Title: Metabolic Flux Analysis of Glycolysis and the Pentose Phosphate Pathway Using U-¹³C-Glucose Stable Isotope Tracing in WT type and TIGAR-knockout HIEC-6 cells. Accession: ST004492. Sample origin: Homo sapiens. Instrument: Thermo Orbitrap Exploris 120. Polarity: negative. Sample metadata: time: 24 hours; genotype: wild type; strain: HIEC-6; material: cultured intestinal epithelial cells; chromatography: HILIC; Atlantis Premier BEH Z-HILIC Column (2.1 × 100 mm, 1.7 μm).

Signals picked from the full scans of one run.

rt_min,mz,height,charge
5.54,118.023,4.2e5,-
5.54,174.016,2.2e5,-
5.54,75.036,2.2e5,-
5.54,136.892,1.8e6,-
5.54,216.945,1.5e6,1
5.54,198.934,2.6e5,-
5.55,96.970,5.0e5,-
5.55,78.959,4.7e5,-
5.55,111.020,4.2e5,-
5.55,218.958,2.2e5,-
5.56,656.058,3.0e5,1
5.56,480.184,2.1e5,-
5.56,634.076,1.7e6,1
5.56,628.056,1.5e6,1
5.56,636.083,1.3e6,1
5.56,193.903,7.6e5,-
5.56,633.073,5.6e5,-
5.56,712.019,5.5e5,1
5.56,641.101,5.0e5,1
5.56,706.000,4.2e5,1
5.56,306.547,4.2e5,-
5.56,305.544,3.9e5,2
5.56,302.534,3.5e5,2
5.56,273.942,3.5e5,-
5.56,610.088,3.3e5,-
5.56,650.037,2.4e5,1
5.56,308.052,2.2e5,-
5.57,180.900,1.9e6,-
5.57,179.892,1.2e6,-
5.57,214.859,1.1e6,-
5.57,202.079,1.0e6,1
5.57,349.903,9.7e5,1
5.57,135.895,8.2e5,1
5.57,269.932,6.7e5,-
5.57,178.884,6.7e5,-
5.57,218.852,6.2e5,1
5.57,172.001,6.2e5,-
5.57,199.851,6.1e5,-
5.57,639.093,5.8e5,1
5.57,270.923,4.4e5,-
5.57,222.902,4.3e5,-
5.57,197.895,3.9e5,-
5.57,364.968,3.3e5,-
5.57,197.903,3.2e5,-
5.57,253.916,2.9e5,-
5.57,268.916,2.5e5,-
5.57,345.009,2.5e5,-
5.57,235.905,2.2e5,-
5.57,181.900,2.2e5,-
5.57,96.970,1.9e6,-
5.57,78.959,8.8e5,-
5.57,203.087,6.6e5,-
5.57,114.949,4.0e5,-
5.57,309.055,2.4e5,-
5.57,265.043,2.3e5,-
5.58,132.900,4.1e5,-
5.58,99.926,3.4e5,-
5.58,316.890,2.3e5,-
5.59,176.895,6.6e5,-
5.59,306.069,2.8e5,-
5.59,308.076,2.2e5,-
5.59,192.911,1.0e6,-
5.59,132.900,3.2e5,-
5.59,300.049,2.8e5,-
5.60,96.970,7.8e5,-
5.61,176.895,8.1e5,-
5.61,117.929,1.4e6,-
5.61,274.104,3.9e5,1
5.61,194.909,3.1e5,-
5.62,480.985,2.2e5,-
5.62,191.984,5.6e5,-
5.63,192.911,1.0e6,-
5.63,114.934,6.2e5,-
5.63,118.927,3.7e5,-
5.63,174.041,2.5e5,1
5.63,305.023,2.4e5,-
5.63,190.986,2.0e5,-
5.63,481.983,3.2e5,-
5.63,211.929,2.1e5,-
5.64,282.958,2.2e5,-
5.64,129.019,2.1e5,-
5.64,147.030,2.7e5,-
5.65,294.831,1.3e6,-
5.65,214.859,9.2e5,-
5.65,218.852,5.3e5,-
5.65,199.851,4.0e5,-
5.65,179.884,2.0e6,-
5.65,196.889,8.9e5,-
5.65,196.890,7.7e5,-
5.65,98.974,7.0e5,-
5.65,213.908,6.4e5,-
5.65,336.069,3.7e5,-
5.65,195.992,3.4e5,-
5.65,265.148,2.5e5,-
5.66,447.818,1.8e6,-
5.66,446.820,1.2e6,-
5.66,349.841,1.1e6,-
5.66,333.059,1.0e6,-
5.66,254.913,5.8e5,-
5.66,202.969,5.4e5,-
5.66,348.843,8.8e5,-
5.66,448.815,6.2e5,-
5.66,330.879,4.2e5,-
5.66,350.839,3.9e5,-
5.66,318.920,3.1e5,-
5.66,667.717,2.7e5,-
5.66,251.864,2.3e5,-
5.66,544.797,2.1e5,-
5.67,415.845,1.2e6,-
5.67,390.900,2.1e6,-
5.67,196.951,1.2e6,-
5.67,607.125,2.7e5,-
5.67,458.810,2.6e5,-
5.67,182.997,2.5e5,-
5.68,534.805,6.5e5,-
5.68,318.877,5.4e5,-
5.68,556.786,3.7e5,-
5.68,120.032,2.9e5,-
5.68,652.800,2.7e5,-
5.68,521.983,2.6e5,-
5.68,412.870,5.7e5,-
5.68,160.930,5.6e5,-
5.69,398.886,1.3e6,-
5.69,416.850,8.5e5,-
5.69,586.854,8.2e5,-
5.69,296.895,7.9e5,-
5.69,298.858,5.5e5,-
5.69,804.789,3.1e5,-
5.69,608.836,2.9e5,-
5.69,782.808,2.8e5,-
5.69,641.090,2.2e5,-
5.69,180.889,2.2e5,-
5.69,412.882,1.5e6,-
5.69,397.890,4.7e5,-
5.69,684.831,3.8e5,-
5.69,178.973,2.7e5,-
5.69,195.951,2.2e5,-
5.69,198.899,1.4e6,-
5.69,488.877,1.1e6,-
5.69,203.082,6.7e5,-
5.69,610.800,3.9e5,-
5.70,416.843,8.1e5,-
5.70,197.899,2.9e5,-
5.70,732.722,2.6e5,-
5.70,330.833,2.1e5,-
5.70,554.779,2.1e5,-
5.70,276.861,2.1e6,-
5.70,202.932,4.6e5,-
5.70,232.902,3.0e5,-
5.70,259.858,2.6e5,-
5.70,450.838,2.4e5,-
5.71,196.889,8.2e5,-
5.71,258.851,6.7e5,-
5.71,96.973,4.3e5,-
5.71,510.859,4.1e5,-
5.71,331.830,3.4e5,-
5.71,168.921,2.6e5,-
5.71,280.947,2.3e5,-
5.71,174.947,8.2e5,-
5.71,176.890,7.7e5,-
5.71,826.772,2.4e5,-
5.71,634.745,2.4e5,-
5.72,260.939,5.4e5,-
5.72,96.974,2.6e5,-
5.72,706.813,2.3e5,-
5.72,618.785,2.0e5,-
5.72,336.887,1.5e6,-
5.72,196.901,9.2e5,-
5.72,254.913,7.7e5,-
5.72,234.029,4.8e5,-
5.72,654.764,3.1e5,-
5.73,180.883,4.9e5,-
5.73,152.986,4.6e5,-
5.73,197.899,3.3e5,-
5.73,250.866,3.2e5,-
5.73,294.928,2.7e5,-
5.73,585.077,2.6e5,-
5.73,92.034,2.0e5,-
5.73,544.797,2.8e5,-
5.73,540.054,4.8e5,-
5.73,630.818,4.8e5,-
5.73,338.989,3.2e5,-
5.73,728.795,2.6e5,-
5.73,228.010,2.0e5,-
5.74,664.756,2.7e5,-
5.74,470.797,2.1e5,-
5.74,180.900,4.2e5,-
5.74,762.732,2.4e5,-
5.75,179.884,1.6e6,-
5.75,613.140,1.1e6,1
5.75,168.989,6.7e5,-
5.75,388.065,4.3e5,-
5.75,265.148,3.4e5,-
5.75,624.177,2.7e5,-
5.75,290.088,2.4e5,-
5.75,532.841,8.6e5,-
5.75,236.044,5.2e5,-
5.75,212.910,3.3e5,-
5.75,616.150,3.1e5,-
5.75,622.170,2.8e5,-
5.75,750.777,2.7e5,-
5.76,616.266,2.2e5,-
5.77,116.929,1.5e6,-
5.77,434.864,1.3e6,-
5.77,217.854,8.2e5,-
5.77,469.800,7.2e5,-
5.77,567.777,6.5e5,1
5.77,468.802,4.2e5,-
5.77,566.779,4.0e5,-
5.77,85.004,2.4e5,-
5.77,687.736,2.1e5,-
5.77,652.800,3.4e5,-
5.78,554.823,4.5e5,-
5.78,128.035,3.3e5,-
5.78,316.045,2.7e5,-
5.78,641.091,2.3e5,-
5.78,195.992,1.4e6,-
5.78,196.890,8.1e5,-
5.78,130.087,3.3e5,-
5.79,402.995,1.8e6,1
5.79,408.012,5.7e5,1
5.79,247.032,4.2e5,-
5.79,696.044,3.2e5,-
5.79,567.037,2.4e5,-
5.79,569.052,9.3e5,-
5.79,565.048,7.4e5,1
5.79,691.027,7.2e5,-
5.79,575.082,5.7e5,-
5.79,456.846,4.5e5,-
5.79,354.839,4.4e5,1
5.79,574.069,3.5e5,-
5.79,336.828,2.8e5,-
5.80,570.065,9.9e5,-
5.80,168.981,9.2e5,-
5.80,593.050,3.7e5,-
5.80,589.759,3.4e5,-
5.81,198.918,9.1e5,-
5.81,201.025,4.2e5,-
5.81,179.892,2.2e5,-
5.81,299.819,2.1e5,-
5.82,195.992,1.7e6,1
5.82,271.926,1.4e6,1
5.82,217.083,3.2e5,-
5.82,308.006,2.6e5,-
5.82,210.008,2.0e6,1
5.82,431.039,7.9e5,-
5.82,329.987,3.7e5,-
5.82,547.923,3.4e5,-
5.82,166.018,3.2e5,-
5.82,525.941,2.2e5,-
5.83,364.968,1.8e6,1
5.83,265.043,1.3e6,-
5.83,426.022,1.2e6,-
5.83,210.029,7.1e5,-
5.83,427.964,4.0e5,-
5.83,280.808,2.3e5,-
5.83,645.900,2.2e5,-
5.83,345.009,9.9e5,-
5.83,298.824,5.1e5,-
5.83,276.815,3.6e5,1
5.83,88.040,2.4e5,-
5.83,296.828,2.3e5,-
5.83,244.997,2.0e5,-
5.84,141.017,1.2e6,1
5.84,302.940,2.7e5,-
5.84,191.020,5.4e5,-
5.85,99.926,2.3e5,-
5.85,190.986,2.1e5,-
5.85,342.954,1.5e6,1
5.85,140.012,7.1e5,1
5.85,243.028,5.7e5,-
5.85,278.992,4.6e5,-
5.85,179.067,2.6e5,-
5.86,191.984,4.5e5,-
5.86,274.872,1.6e6,-
5.86,179.884,5.3e5,-
5.86,135.895,4.4e5,-
5.86,316.779,3.6e5,-
5.87,445.053,1.4e6,1
5.87,275.872,2.8e5,-
5.87,467.091,3.1e5,1
5.87,192.911,2.7e5,-
5.87,358.949,2.6e5,-
5.87,469.098,2.4e5,-
5.87,258.020,4.3e5,-
5.87,256.862,3.7e5,-
5.87,296.829,3.5e5,-
5.88,154.966,8.5e5,-
5.88,295.831,1.3e6,1
5.88,199.851,7.9e5,-
5.88,135.895,5.2e5,-
5.88,165.019,4.4e5,-
5.88,99.926,2.1e5,-
5.89,292.837,5.3e5,-
5.89,130.023,4.5e5,-
5.89,121.030,2.9e5,-
5.89,168.989,5.6e5,-
5.90,154.966,8.7e5,-
5.90,85.029,8.2e5,-
5.90,117.929,7.1e5,-
5.90,265.043,5.6e5,-
5.90,395.982,4.0e5,1
5.90,132.029,3.5e5,-
5.90,96.960,3.2e5,-
5.91,86.033,1.0e6,-
5.91,129.019,9.9e5,-
5.91,173.009,4.6e5,1
5.91,296.057,4.0e5,-
5.91,130.023,1.0e6,-
5.91,85.029,9.4e5,-
5.91,175.016,5.9e5,1
5.91,112.012,3.4e5,-
5.91,133.033,2.7e5,1
5.91,131.026,2.3e5,-
5.92,111.009,3.8e5,-
5.92,114.934,3.7e5,-
5.92,87.036,3.2e5,-
5.92,88.040,3.0e5,-
5.92,239.017,3.4e5,-
5.92,71.014,2.0e5,-
5.92,138.971,6.6e5,-
5.92,158.939,5.2e5,-
5.93,136.892,1.6e6,-
5.93,135.895,6.1e5,-
5.94,138.971,1.1e6,1
5.94,94.981,5.2e5,-
5.94,180.842,2.3e5,-
5.95,290.995,4.0e5,-
5.95,192.911,7.3e5,-
5.95,354.957,2.7e5,-
5.96,136.892,1.7e6,-
5.96,99.926,2.9e5,-
5.97,135.895,6.9e5,-
5.97,271.926,1.2e6,1
5.97,296.057,4.8e5,-
5.97,114.934,4.6e5,-
5.97,395.982,2.8e5,-
5.98,440.132,1.4e6,1
5.98,199.851,7.4e5,-
5.98,540.058,4.2e5,1
5.98,219.563,5.1e5,2
5.98,137.892,2.6e5,-
5.98,197.568,2.2e5,2
5.99,132.900,3.4e5,-
5.99,189.052,5.5e5,1
6.00,273.883,6.9e5,-
6.00,191.984,4.7e5,-
6.00,350.860,3.1e5,1
6.00,203.067,2.4e5,-
6.00,141.017,1.2e6,-
6.00,135.895,7.1e5,-
6.01,194.901,2.8e5,-
6.01,177.903,3.6e5,-
6.01,274.880,2.3e5,-
6.02,327.070,2.7e5,-
6.02,168.989,5.4e5,1
6.03,118.927,3.6e5,-
6.03,141.017,1.3e6,-
6.03,176.895,9.5e5,-
6.03,135.895,7.6e5,-
6.04,236.971,1.0e6,1
6.04,168.043,9.2e5,-
6.04,133.014,5.8e5,-
6.05,192.911,1.3e6,-
6.05,236.953,8.5e5,1
6.05,135.895,6.3e5,-
6.05,191.984,4.7e5,-
6.05,115.004,2.4e5,-
6.05,176.895,9.5e5,-
6.06,541.086,5.5e5,1
6.06,118.927,4.0e5,-
6.06,168.043,1.2e6,-
6.06,196.904,3.4e5,1
6.06,242.080,2.6e5,-
6.06,114.934,6.6e5,-
6.06,133.014,6.3e5,-
6.06,99.926,3.8e5,-
6.07,177.903,3.3e5,-
6.08,196.903,6.1e5,-
6.08,176.895,9.5e5,-
6.09,191.984,4.5e5,-
6.09,168.989,5.6e5,-
6.09,304.979,3.4e5,-
6.10,265.043,1.0e6,-
6.10,327.070,2.1e5,-
6.11,200.851,2.2e5,-
6.11,218.852,1.4e6,1
6.11,274.872,1.3e6,-
6.11,364.968,1.1e6,1
6.11,199.851,9.9e5,-
6.11,218.858,3.7e5,-
6.11,316.890,2.4e5,1
6.11,178.884,7.4e5,-
6.11,197.895,7.0e5,1
6.11,278.810,7.0e5,-
6.11,298.819,3.0e5,-
6.11,256.862,3.0e5,-
6.11,363.010,2.4e5,-
6.12,297.820,1.1e6,-
6.12,177.888,7.1e5,-
